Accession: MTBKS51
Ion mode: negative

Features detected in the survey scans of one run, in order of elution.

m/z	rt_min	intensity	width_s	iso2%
119.053	5.28	1.1e1	5	-
554.081	5.28	1.2e1	3	-
922.352	5.28	5.1e0	5	-
577.009	5.29	3.2e1	4	-
959.302	5.29	7.1e0	6	-
115.921	5.30	1.6e1	11	-
745.312	5.31	2.9e1	5	-
145.926	5.31	4.1e0	3	-
207.029	5.32	8.1e0	4	-
127.871	5.32	5.1e0	6	-
161.050	5.33	5.1e0	6	-
797.291	5.34	1.9e1	3	-
838.309	5.34	2.5e1	4	-
117.928	5.36	9.7e0	8	-
823.311	5.37	1.7e1	8	-
558.219	5.37	1.6e1	5	-
675.248	5.37	1.0e1	4	-
179.108	5.38	3.5e1	5	-
223.102	5.38	2.9e1	4	-
133.013	5.38	1.2e1	3	-
690.253	5.38	4.1e0	4	-
892.252	5.39	9.1e0	3	-
218.871	5.39	8.1e0	4	-
505.117	5.39	4.1e0	3	-
174.884	5.39	3.0e0	4	-
484.070	5.39	3.0e1	3	-
135.117	5.41	1.3e1	5	-
456.101	5.41	4.1e0	3	-
754.226	5.41	4.1e0	5	-
622.242	5.41	3.0e0	7	-
115.917	5.42	1.3e1	5	-
733.125	5.42	7.1e0	2	-
454.194	5.42	4.1e0	3	-
132.871	5.42	3.0e0	4	-
708.100	5.43	1.4e1	4	-
594.191	5.43	1.1e1	5	-
101.024	5.43	6.2e0	5	-
102.951	5.44	1.7e1	4	-
100.932	5.44	9.5e0	5	-
562.004	5.44	8.9e0	4	-
